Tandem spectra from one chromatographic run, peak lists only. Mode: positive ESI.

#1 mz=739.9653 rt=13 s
(175.1217 6), (177.0620 8), (185.0697 7),
(191.0760 100), (192.0789 10), (207.0509 12),
(317.1516 7), (331.1611 7), (335.1576 7),
(352.1220 7), (354.1026 6), (359.1613 16),
(463.2030 7), (491.2526 8), (501.2052 8),
(506.2550 6), (507.2204 13), (513.2416 6),
(515.2210 7), (516.1763 6), (520.1982 6),
(521.2329 25), (524.1925 8), (527.2514 12),
(528.2485 9), (531.1599 6), (622.0255 7),
(660.3303 6), (667.3233 8), (669.2821 12),
(673.3479 7), (675.3038 13), (675.3439 7),
(683.2991 6), (689.3264 15), (705.2938 8)

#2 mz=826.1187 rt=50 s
(146.0605 2), (188.0702 34), (189.0734 3),
(205.0965 9), (540.0071 2), (622.0290 100),
(623.0320 14), (624.0339 2)

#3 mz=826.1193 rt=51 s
(146.0602 3), (188.0701 31), (189.0736 4),
(205.0969 8), (622.0291 100), (623.0321 13)

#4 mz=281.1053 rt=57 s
(78.0156 8), (86.0982 9), (93.0713 8),
(100.9931 7), (103.0552 12), (111.9878 6),
(119.0341 13), (120.0814 97), (121.0666 7),
(132.1073 6), (134.0376 6), (134.0940 6),
(136.0631 100), (137.0624 17), (144.0773 9),
(145.0761 7), (146.9972 5), (147.0886 9),
(150.0094 5), (162.0396 63), (163.0444 13),
(163.1490 7), (166.0857 15), (168.0857 6),
(174.0623 9), (175.0849 13), (177.0928 6),
(177.9204 6), (180.0769 8), (187.0999 6),
(188.0221 6), (192.0415 8), (233.9995 6),
(234.0758 6), (234.1390 7), (258.1086 5)

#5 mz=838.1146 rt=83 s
(144.0818 16), (215.1999 2), (217.0959 17),
(458.9334 2), (595.9994 2), (622.0282 100),
(623.0320 12), (623.1174 2)

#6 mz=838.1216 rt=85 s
(144.0813 19), (217.0966 14), (622.0290 100),
(623.0359 11), (682.1056 2)

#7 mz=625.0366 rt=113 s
(331.9547 2), (351.9592 2), (393.9698 4),
(415.9709 2), (455.9848 3), (475.9945 3),
(477.9887 6), (540.0057 13), (541.0101 3),
(558.0150 4), (622.0289 100), (623.0314 34)

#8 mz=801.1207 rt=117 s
(180.1002 29), (181.0993 5), (191.0634 7),
(216.0885 6), (301.0362 6), (302.0986 6),
(313.1382 5), (336.9554 6), (419.1646 7),
(428.0197 5), (436.1682 6), (442.3880 6),
(459.1252 6), (583.8230 6), (616.4988 7),
(644.0121 100), (645.0095 19), (669.9314 6),
(678.8238 6), (694.9458 5), (705.9262 6),
(770.1288 5)

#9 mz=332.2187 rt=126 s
(104.0567 6), (105.0345 36), (110.0970 9),
(118.0658 6), (120.0791 8), (121.0867 7),
(125.0312 7), (129.1010 11), (130.0679 8),
(139.0511 6), (142.1047 7), (143.0730 8),
(147.0622 12), (149.0000 6), (149.0599 100),
(150.0602 11), (151.0625 6), (177.0009 5),
(187.1405 16), (188.0695 8), (188.9617 6),
(196.0986 6), (198.1278 6), (204.0825 6),
(213.0370 6), (214.0468 6), (216.0633 8),
(222.0972 8), (227.0524 6), (232.0573 7),
(252.0856 6), (253.0978 6), (269.1062 8),
(272.1057 6), (278.1050 6), (281.0934 6)

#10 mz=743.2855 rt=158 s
(157.0602 4), (199.0701 4), (231.1748 6),
(243.1336 4), (256.0947 4), (258.1089 11),
(268.0894 3), (286.1014 30), (300.1238 3),
(310.1014 6), (328.1148 7), (338.0992 8),
(354.1597 5), (356.1041 6), (369.1320 4),
(385.1362 4), (387.1487 15), (397.1358 16),
(415.1447 100), (416.1489 15), (469.1857 3),
(488.0485 3), (500.2330 12), (501.2306 3),
(510.2216 26), (511.2211 6), (513.1210 14),
(528.2265 16), (529.2313 11), (598.2166 5),
(599.2017 4), (609.2856 3), (626.1986 7),
(627.2947 6), (645.3086 24), (646.3132 8)

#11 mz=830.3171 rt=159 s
(199.0708 28), (231.1716 23), (244.0946 11),
(259.0924 12), (268.0895 10), (310.1016 26),
(328.1126 82), (337.1084 12), (342.0672 12),
(355.1231 18), (373.1358 42), (397.1396 14),
(413.2032 12), (426.0902 11), (441.1977 37),
(456.1738 12), (466.1590 14), (471.1182 19),
(484.1675 79), (485.1643 17), (502.1759 41),
(510.2199 14), (558.2792 26), (572.1603 23),
(579.2407 17), (597.2510 80), (598.2577 17),
(600.1538 100), (601.1569 19), (615.2570 11),
(685.2452 15), (713.2382 61), (714.3273 22),
(732.3364 15), (733.3389 12), (830.3166 46)

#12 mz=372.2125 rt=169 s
(81.0466 6), (81.0747 11), (86.0975 8),
(98.0976 28), (110.0715 27), (112.1127 100),
(116.0714 6), (120.0821 12), (129.1052 12),
(136.0752 7), (146.0545 6), (151.0380 6),
(156.0716 6), (166.0513 6), (166.1273 5),
(185.0273 5), (185.0729 7), (185.0943 7),
(191.1089 5), (195.0773 6), (202.0783 10),
(211.1808 35), (212.1815 6), (213.0466 5),
(231.0493 5), (273.1498 11), (274.0911 5),
(279.9756 6), (281.1163 7), (282.0623 6),
(283.0982 6), (301.1183 5), (303.1754 6),
(324.2278 15), (344.1821 5), (370.2354 13)

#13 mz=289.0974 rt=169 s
(86.0975 5), (92.0598 5), (99.0790 5),
(110.0769 4), (119.0739 5), (146.0606 13),
(153.0551 4), (156.0168 5), (160.0665 4),
(171.0122 4), (175.9861 4), (176.0835 5),
(177.0977 4), (197.0756 7), (216.0799 5),
(218.0395 5), (218.0897 4), (222.1012 4),
(226.0997 4), (233.0961 5), (240.1714 4),
(244.1549 4), (246.0883 6), (247.8970 4),
(261.1012 12), (262.0833 4), (271.0812 6),
(272.0734 8), (289.0984 100)

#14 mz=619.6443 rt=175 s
(226.9749 3), (247.9293 3), (269.9353 5),
(274.9296 3), (285.9542 3), (287.9444 3),
(289.9447 5), (290.9295 4), (291.9347 3),
(292.9255 3), (309.9516 4), (311.9485 3),
(329.9606 3), (331.9523 10), (349.9641 3),
(351.9583 5), (352.9427 3), (353.9579 4),
(371.9688 3), (373.9650 4), (391.9781 3),
(393.9712 21), (395.9658 4), (396.9543 2),
(411.9803 2), (413.9749 15), (415.9711 17),
(433.9802 2), (455.9877 17), (457.9816 7),
(475.9947 20), (477.9893 39), (478.9937 2),
(540.0059 100), (541.0060 9), (558.0158 34)

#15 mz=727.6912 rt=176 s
(98.0310 8), (130.0634 8), (157.1098 6),
(173.1270 11), (173.1635 6), (174.1310 10),
(182.0819 6), (202.0850 6), (203.1172 9),
(204.0692 7), (213.0884 8), (215.1384 7),
(230.1123 100), (231.1296 6), (232.1205 10),
(258.1457 6), (259.1250 7), (263.0799 6),
(292.1283 7), (317.1137 10), (345.1615 6),
(411.1039 6), (419.2240 6), (430.1942 7),
(432.2116 6), (498.2575 7), (505.7567 6),
(533.3533 6), (537.2191 6), (607.1482 6),
(622.0067 8), (660.1165 7), (688.1109 6),
(690.1909 8), (697.8376 6), (709.3430 11)

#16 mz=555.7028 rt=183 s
(110.0724 14), (120.0804 100), (129.1014 64),
(140.0752 7), (171.1131 10), (182.0815 8),
(183.1466 35), (185.0957 10), (187.0891 7),
(191.1182 26), (198.1267 15), (209.0923 9),
(211.1429 38), (212.0972 9), (219.1089 13),
(219.1518 27), (220.1540 9), (226.1197 17),
(226.1541 14), (228.1347 12), (244.1311 9),
(247.1431 8), (254.1525 14), (277.1131 12),
(295.1683 8), (328.1155 7), (337.1076 8),
(339.2388 7), (344.1625 7), (345.1413 11),
(425.1779 11), (437.2108 9), (455.2267 10),
(456.2163 10), (472.2744 10), (552.4343 9)

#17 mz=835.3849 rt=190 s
(99.0492 7), (136.0750 16), (173.0617 8),
(185.0929 9), (213.0847 51), (215.1049 9),
(217.1503 7), (244.0894 45), (251.1004 10),
(284.1633 17), (312.1555 38), (313.1591 7),
(376.1524 9), (379.1660 24), (380.1638 7),
(383.2229 7), (407.1711 7), (411.2327 7),
(429.2299 100), (430.2328 12), (431.2555 7),
(476.2183 8), (491.2075 8), (536.1665 9),
(555.2382 10), (566.2457 8), (590.2691 10),
(619.2361 15), (690.3146 14), (718.3024 25),
(753.2610 7), (759.6166 8), (763.4592 8),
(792.8523 8), (815.3944 8), (835.3886 31)

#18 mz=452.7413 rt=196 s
(86.0972 9), (88.0381 6), (120.0809 100),
(120.1145 8), (121.0852 10), (129.1008 18),
(130.0871 17), (136.0726 5), (138.0680 7),
(147.1138 13), (157.1355 7), (181.0593 12),
(183.1132 6), (186.0924 5), (187.1070 9),
(201.1236 6), (204.1352 38), (205.1281 6),
(211.1066 7), (211.1532 6), (233.1630 17),
(234.1681 7), (238.1233 8), (257.1423 5),
(265.1215 5), (266.1216 7), (302.1388 6),
(319.1586 18), (320.1634 14), (327.2347 6),
(328.1165 30), (359.1575 5), (385.1395 6),
(403.1569 5), (434.1862 17), (442.2136 5)

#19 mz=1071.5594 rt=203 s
(148.0607 5), (185.1637 4), (188.1095 3),
(213.1553 4), (227.1026 6), (284.1210 7),
(300.1887 25), (301.2012 4), (329.1455 3),
(342.2021 8), (369.2156 8), (373.2158 3),
(385.2125 3), (397.2096 14), (399.2622 15),
(400.2589 4), (429.2331 7), (480.2411 4),
(510.2965 5), (526.2513 5), (528.3056 16),
(529.2988 5), (544.2603 100), (545.2642 24),
(546.2664 9), (625.3250 6), (673.3113 14),
(674.3126 3), (738.3986 3), (754.4009 3),
(811.4207 6), (907.3864 3), (924.5137 8),
(925.5157 6), (926.5184 3), (1071.5553 33)

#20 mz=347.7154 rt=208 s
(81.0495 6), (84.0486 5), (86.0974 18),
(95.0612 7), (110.0721 93), (111.0740 21),
(130.0666 6), (132.1002 14), (138.0636 15),
(146.1010 6), (149.1042 6), (150.0910 5),
(165.1057 7), (178.1325 64), (179.1427 7),
(223.1557 100), (224.1580 13), (231.0900 6),
(233.1408 23), (234.1313 6), (247.9293 5),
(251.1501 91), (252.1523 17), (261.0407 6),
(263.1529 7), (268.1750 10), (271.1542 6),
(299.1460 6), (302.1617 44), (303.1660 7),
(316.1743 12), (320.2093 5), (343.1937 5),
(344.1689 37), (345.1705 8), (346.1760 7)

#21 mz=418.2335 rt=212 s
(91.0540 3), (121.0849 3), (136.0694 3),
(146.0951 5), (148.0727 3), (149.1091 4),
(159.0942 3), (162.0895 7), (166.0847 7),
(173.1292 4), (175.0880 6), (179.0928 4),
(180.1053 6), (188.0697 6), (189.0749 3),
(193.0972 65), (194.0989 8), (195.0885 4),
(203.1512 3), (205.0993 8), (209.1350 3),
(233.0900 4), (245.2121 3), (247.1431 5),
(248.1538 4), (249.1593 40), (250.1622 9),
(275.1369 5), (279.0625 3), (293.1504 26),
(294.1550 100), (295.1629 17), (296.1602 4),
(319.1810 3), (369.1954 3), (418.2371 13)

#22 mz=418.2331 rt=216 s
(106.0651 2), (120.0823 3), (129.1027 3),
(145.0972 3), (159.0891 9), (166.0854 7),
(175.0896 7), (176.0934 3), (179.0954 5),
(180.1030 4), (181.1054 3), (183.1142 2),
(187.0861 3), (193.0958 56), (194.0991 9),
(195.0966 2), (195.1125 2), (205.0971 6),
(207.1074 3), (213.1228 2), (233.0936 3),
(239.0534 3), (247.1437 9), (249.1592 36),
(250.1669 4), (251.0997 3), (257.1309 2),
(266.1942 3), (275.1345 5), (276.1452 2),
(293.1471 11), (294.1569 100), (295.1592 17),
(301.1583 3), (319.1628 3), (418.2279 12)

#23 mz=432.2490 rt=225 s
(127.0934 8), (144.0841 9), (161.0955 7),
(166.0877 15), (172.1213 8), (179.0935 11),
(180.1021 8), (190.1219 7), (193.0981 73),
(194.0993 10), (197.0977 12), (200.0761 6),
(202.1056 14), (205.0907 9), (206.1015 6),
(207.1117 10), (210.0789 6), (211.1251 6),
(215.0831 9), (227.1142 7), (227.1378 8),
(243.1336 9), (248.1024 6), (261.1569 9),
(262.1669 12), (263.1732 70), (264.1746 12),
(272.2128 6), (277.1306 7), (281.8109 7),
(307.1610 14), (308.1705 100), (309.1734 7),
(310.1797 6), (421.0086 7), (432.2466 10)

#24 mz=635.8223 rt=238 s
(86.0973 32), (102.0564 10), (120.0831 37),
(130.0482 9), (136.0743 30), (141.1008 12),
(148.0605 30), (183.1485 13), (205.0797 35),
(233.1293 100), (233.1636 68), (234.1316 26),
(234.1625 12), (261.1233 82), (261.1617 52),
(262.1621 24), (265.1193 13), (278.1453 14),
(306.1277 16), (332.1584 43), (333.1591 21),
(344.1569 21), (362.1698 21), (386.2118 9),
(415.1985 14), (417.2532 10), (419.1813 12),
(429.2155 12), (445.2516 22), (472.2206 9),
(479.2269 14), (548.2329 10), (564.2834 13),
(566.2449 34), (567.2424 17), (592.3110 28)

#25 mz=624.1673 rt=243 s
(393.9711 3), (413.9757 2), (455.9861 3),
(475.9924 4), (477.9881 5), (540.0061 12),
(558.0174 5), (622.0284 100)

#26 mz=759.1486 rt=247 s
(492.1279 3), (515.1171 3), (530.1310 2),
(534.1350 3), (547.1384 3), (564.1432 8),
(565.1506 14), (566.1605 5), (590.1587 3),
(591.1556 2), (592.1493 6), (593.1463 20),
(594.1497 7), (595.1083 19), (596.1150 6),
(606.1533 2), (607.1654 6), (608.1633 3),
(627.0854 3), (628.0889 3), (638.1304 2),
(639.1330 2), (640.1420 8), (641.1428 2),
(670.0982 10), (671.1063 7), (672.1141 10),
(673.1094 3), (688.1108 7), (689.1097 3),
(713.1381 11), (714.1384 8), (715.1369 4),
(741.1349 5), (757.1548 3), (759.1489 100)

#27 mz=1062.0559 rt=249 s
(126.0558 17), (129.1033 4), (138.0552 6),
(168.0693 5), (186.0845 5), (199.1436 12),
(204.0865 30), (209.0804 4), (211.1111 5),
(215.1035 6), (215.1379 100), (216.1375 4),
(229.1148 6), (271.1794 4), (286.1765 6),
(302.1304 7), (325.1890 4), (326.1721 5),
(362.2089 14), (363.2085 5), (367.2265 7),
(374.2074 4), (419.2386 8), (454.2322 4),
(476.9268 4), (514.2573 4), (555.2740 5),
(613.3373 4), (622.3058 4), (872.4473 5),
(940.9844 4), (945.4881 6), (954.9776 6),
(955.9944 4), (960.4992 6), (1003.5533 5)

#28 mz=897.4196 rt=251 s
(86.0984 14), (120.0816 33), (129.1028 17),
(215.1385 17), (217.1365 58), (221.0921 15),
(233.1631 17), (245.1301 44), (261.1614 17),
(263.1010 14), (285.1970 15), (286.1365 22),
(316.1552 19), (320.1214 60), (392.2000 25),
(405.2140 22), (417.1812 57), (433.2053 47),
(434.2079 19), (435.2090 14), (451.1695 14),
(471.2191 21), (488.2500 14), (536.2567 32),
(546.2336 13), (564.2432 87), (565.2603 18),
(584.3010 16), (649.3359 39), (650.3360 13),
(677.3350 61), (678.3447 14), (695.2960 16),
(808.3721 30), (809.3774 22), (897.4194 100)

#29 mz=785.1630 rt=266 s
(136.0761 3), (403.2444 63), (404.2468 17),
(405.2542 3), (421.2544 3), (518.1427 3),
(531.1499 3), (573.1668 3), (590.1620 5),
(591.1647 15), (592.1726 3), (616.1771 3),
(617.1721 3), (618.1550 5), (619.1644 19),
(620.1622 6), (621.1281 14), (622.1326 5),
(633.1752 3), (653.0956 4), (654.1010 3),
(664.1368 4), (665.1508 3), (666.1583 7),
(667.1622 3), (696.1141 12), (697.1194 4),
(698.1302 8), (699.1319 5), (714.1288 5),
(739.1639 9), (740.1513 5), (741.1503 3),
(767.1565 3), (783.1659 6), (785.1614 100)

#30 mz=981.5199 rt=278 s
(110.0696 35), (129.1015 37), (136.0750 20),
(143.1174 42), (169.0993 19), (171.1120 100),
(172.1135 14), (186.1236 16), (195.0943 14),
(199.1788 19), (211.1397 24), (226.1154 13),
(244.1624 22), (268.1622 14), (272.1181 17),
(284.1959 36), (301.1211 18), (331.1609 15),
(342.2055 13), (353.2545 19), (358.1894 16),
(385.7251 13), (516.2771 15), (525.2800 15),
(571.3178 18), (689.3417 19), (699.4153 17),
(770.4437 20), (900.4172 13), (910.4827 16),
(910.7228 24), (910.9941 23), (943.4986 17),
(943.9927 13), (978.6095 13), (981.5194 43)

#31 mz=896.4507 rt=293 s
(110.0720 19), (120.0819 14), (129.1033 17),
(136.0754 100), (215.1388 15), (217.1162 57),
(227.1096 13), (227.1732 22), (256.1319 13),
(373.2167 17), (460.2507 17), (484.2410 15),
(485.2303 16), (547.2830 31), (548.2849 13),
(555.2852 16), (575.7621 18), (576.2689 14),
(625.2918 46), (625.7952 40), (626.2828 12),
(676.3233 15), (677.3309 14), (681.8377 32),
(682.3367 24), (682.8321 15), (738.3715 35),
(738.8760 27), (763.3652 49), (764.3599 14),
(773.8923 27), (774.4007 39), (774.8992 14),
(855.4286 13), (864.4087 69), (865.4110 32)

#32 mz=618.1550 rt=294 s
(204.9735 2), (245.9359 2), (267.9486 1),
(274.9313 1), (287.9533 2), (289.9420 3),
(290.9241 2), (309.9593 1), (331.9534 5),
(334.9331 1), (336.9514 2), (351.9599 2),
(352.9438 1), (371.9694 2), (393.9708 8),
(395.9730 2), (413.9755 5), (414.9589 2),
(415.9763 5), (416.9588 1), (455.9825 7),
(457.9857 1), (475.9922 12), (477.9865 15),
(493.9929 1), (500.1324 3), (540.0044 36),
(540.9985 1), (557.1426 2), (558.0148 13),
(559.1421 48), (560.1467 14), (561.1459 3),
(616.1595 6), (616.2297 1), (618.1547 100)

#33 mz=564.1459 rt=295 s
(446.1169 7), (503.1418 3), (504.1400 1),
(505.1317 64), (506.1351 21), (507.1447 2),
(562.1476 5), (564.1444 100)

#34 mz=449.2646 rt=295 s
(81.0330 4), (91.0509 3), (93.0356 5),
(93.0705 3), (96.0465 5), (98.0950 4),
(121.0392 6), (121.1019 5), (131.0851 4),
(135.0837 4), (137.0452 100), (138.0512 4),
(139.0496 57), (139.1324 4), (147.0778 4),
(147.1089 4), (157.0999 4), (175.1083 4),
(176.1127 4), (177.1294 5), (186.1305 4),
(223.1294 4), (270.1925 5), (278.1960 4),
(293.2038 5), (294.1741 4), (295.2238 11),
(296.2430 5), (313.2193 4), (395.2943 4),
(429.2574 6), (430.2652 4), (431.2634 5),
(432.2598 4), (447.2711 5), (449.2658 5)

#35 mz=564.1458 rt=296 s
(446.1149 2), (503.1345 3), (504.1398 2),
(505.1309 61), (506.1338 19), (507.1374 3),
(562.1533 5), (564.1447 100)

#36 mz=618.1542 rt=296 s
(120.0769 2), (248.9795 2), (267.9402 2),
(269.9355 3), (287.9468 2), (289.9438 3),
(290.9283 2), (291.9377 3), (311.9493 3),
(329.9613 3), (331.9531 3), (333.9538 2),
(351.9595 3), (353.9619 2), (373.9695 2),
(393.9706 14), (395.9582 2), (411.9840 2),
(413.9722 8), (415.9712 7), (455.9851 10),
(457.9919 3), (475.9948 11), (477.9878 23),
(496.0001 2), (500.1302 4), (540.0067 47),
(557.1438 3), (558.0150 19), (559.1420 45),
(560.1478 16), (561.1472 3), (564.1431 2),
(602.0178 2), (616.1590 9), (618.1547 100)

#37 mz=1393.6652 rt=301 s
(86.0974 13), (129.0666 11), (133.0596 11),
(136.0737 20), (184.0695 23), (189.0819 12),
(201.0876 23), (204.0844 25), (229.0809 55),
(230.1407 12), (244.0928 83), (246.1087 38),
(247.1158 14), (260.1190 13), (295.1647 21),
(353.2344 14), (357.1407 100), (358.1422 24),
(458.2231 11), (470.2213 46), (505.2972 16),
(529.2260 13), (553.2604 18), (554.2552 17),
(571.2800 30), (588.2982 12), (612.3157 12),
(682.2940 15), (683.3029 22), (685.8502 24),
(686.3550 23), (743.2614 12), (838.3976 13),
(1164.5323 11), (1224.6149 12), (1393.6815 25)

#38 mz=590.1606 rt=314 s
(472.1336 4), (473.1390 2), (529.1514 4),
(530.1546 1), (531.1470 59), (532.1497 19),
(533.1511 3), (588.1658 5), (590.1599 100)

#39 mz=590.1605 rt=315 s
(472.1329 4), (473.1381 1), (517.1343 1),
(529.1517 4), (530.1561 1), (531.1470 55),
(532.1498 19), (533.1508 4), (588.1659 6),
(590.1600 100)

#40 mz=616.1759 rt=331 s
(498.1490 2), (499.1521 1), (543.1483 1),
(555.1677 2), (556.1688 1), (557.1625 40),
(558.1655 14), (559.1666 3), (614.1792 6),
(616.1757 100)

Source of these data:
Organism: Mus musculus
MS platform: impact
Study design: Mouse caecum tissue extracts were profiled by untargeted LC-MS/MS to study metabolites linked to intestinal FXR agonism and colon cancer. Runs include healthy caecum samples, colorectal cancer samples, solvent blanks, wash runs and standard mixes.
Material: caecum tissue
Method: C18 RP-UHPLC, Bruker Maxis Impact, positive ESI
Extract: methanol-water (1:1)
Health: healthy
Data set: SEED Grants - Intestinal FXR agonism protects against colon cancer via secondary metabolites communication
